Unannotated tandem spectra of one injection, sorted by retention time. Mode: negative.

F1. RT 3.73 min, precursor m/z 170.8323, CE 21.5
strong (>30%): 170.832 127.075
medium (5-30%): 70.880 109.064 127.111
weak (<5%): 126.100 81.886 62.026

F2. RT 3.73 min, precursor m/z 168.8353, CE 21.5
strong (>30%): 168.835 125.096
medium (5-30%): 125.060 97.064
weak (<5%): 71.049 134.894 160.100 101.959 104.853 54.986

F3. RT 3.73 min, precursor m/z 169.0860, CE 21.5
strong (>30%): 125.096 169.086
medium (5-30%): 125.059 71.049 97.064 134.893
weak (<5%): 134.064 88.917

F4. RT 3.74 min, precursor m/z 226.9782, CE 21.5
strong (>30%): 112.984
medium (5-30%): 209.118 68.994
weak (<5%): 180.935 191.219 172.069

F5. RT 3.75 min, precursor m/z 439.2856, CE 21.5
strong (>30%): 439.285
weak (<5%): 112.984 325.059 162.200

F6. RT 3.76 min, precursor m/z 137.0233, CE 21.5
strong (>30%): 93.033 137.023
weak (<5%): 107.075 108.020 61.944 65.030

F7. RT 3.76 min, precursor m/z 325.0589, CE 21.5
strong (>30%): 325.059 162.025
medium (5-30%): 163.033
weak (<5%): 307.223 268.806 163.112

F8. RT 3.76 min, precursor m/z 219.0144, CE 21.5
strong (>30%): 219.175
weak (<5%): 219.131 219.060 219.219

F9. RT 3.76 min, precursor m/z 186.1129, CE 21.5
strong (>30%): 186.113 125.096
medium (5-30%): 70.917
weak (<5%): 142.897 70.913 142.864 141.904 142.095 158.892 99.924

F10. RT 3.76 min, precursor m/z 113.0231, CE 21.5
strong (>30%): 68.994
weak (<5%): 70.640

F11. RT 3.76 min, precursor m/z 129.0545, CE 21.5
strong (>30%): 70.055 99.924 85.028
medium (5-30%): 101.023 129.054 84.984 66.000 61.912

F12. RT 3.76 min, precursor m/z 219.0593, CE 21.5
strong (>30%): 219.175
weak (<5%): 219.058 219.131 219.219 219.210

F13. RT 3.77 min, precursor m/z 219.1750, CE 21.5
strong (>30%): 219.175
weak (<5%): 70.921

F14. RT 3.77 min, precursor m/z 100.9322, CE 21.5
strong (>30%): 100.932
weak (<5%): 70.877 70.881

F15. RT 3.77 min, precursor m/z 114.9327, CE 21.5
strong (>30%): 114.933 99.924
medium (5-30%): 68.994 97.930
weak (<5%): 71.049 60.000 104.047

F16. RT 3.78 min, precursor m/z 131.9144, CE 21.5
strong (>30%): 115.919
medium (5-30%): 99.924 100.932

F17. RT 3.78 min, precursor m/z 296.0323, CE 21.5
strong (>30%): 296.032
medium (5-30%): 277.218
weak (<5%): 278.221 200.858 171.101 270.145 249.120 58.936 232.279

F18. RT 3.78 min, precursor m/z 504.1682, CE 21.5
strong (>30%): 504.167
medium (5-30%): 307.264
weak (<5%): 56.020 314.066 413.128 56.017 151.122 156.019 358.934 116.080

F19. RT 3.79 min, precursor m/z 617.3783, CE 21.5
strong (>30%): 163.033
medium (5-30%): 69.002 617.376
weak (<5%): 69.006 193.926 150.001

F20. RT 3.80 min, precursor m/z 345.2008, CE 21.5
strong (>30%): 345.201 163.033
medium (5-30%): 317.206 147.055 162.024
weak (<5%): 283.219 159.056 311.213 299.202

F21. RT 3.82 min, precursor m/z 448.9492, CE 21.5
strong (>30%): 69.059 448.950
medium (5-30%): 349.868 405.931 69.063 163.032 370.961 320.079 336.965 414.417

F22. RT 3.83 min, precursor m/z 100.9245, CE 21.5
strong (>30%): 100.925
medium (5-30%): 69.036

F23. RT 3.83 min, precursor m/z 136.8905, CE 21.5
strong (>30%): 136.891
medium (5-30%): 93.033 69.071 69.067
weak (<5%): 100.917 127.112 112.933 101.104

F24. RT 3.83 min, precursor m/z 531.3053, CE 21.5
strong (>30%): 163.033
medium (5-30%): 531.310 333.161
weak (<5%): 112.984 365.135

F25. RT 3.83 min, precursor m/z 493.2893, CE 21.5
strong (>30%): 163.033
medium (5-30%): 493.290
weak (<5%): 330.949 165.029 165.977

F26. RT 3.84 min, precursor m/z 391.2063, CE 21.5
strong (>30%): 68.979 345.200
medium (5-30%): 68.983 232.282
weak (<5%): 174.103 282.214 323.398

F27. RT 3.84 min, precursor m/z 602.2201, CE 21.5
strong (>30%): 150.001 112.984
medium (5-30%): 68.994 163.033
weak (<5%): 165.979 504.298

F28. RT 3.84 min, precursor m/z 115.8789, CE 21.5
strong (>30%): 99.924
medium (5-30%): 115.878

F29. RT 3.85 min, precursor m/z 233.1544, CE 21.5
strong (>30%): 233.154
weak (<5%): 163.033 188.943 83.049 129.018 159.065

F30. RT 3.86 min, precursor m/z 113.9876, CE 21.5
strong (>30%): 68.994 69.998 97.930
medium (5-30%): 113.988
weak (<5%): 67.032

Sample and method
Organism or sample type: Solanum lycopersicum
Acquired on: Thermo Q Exactive Plus Orbitrap
Sample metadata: strain: Moneymaker; extract: isopropanol/chloroform/methanol lipid extraction; material: roots; treatment: control (no waterlogging); method: C30 reversed phase, negative mode; chromatography: Reversed phase; Thermo Accucore C30 (150 x 2.1mm,2.6um)
Dataset: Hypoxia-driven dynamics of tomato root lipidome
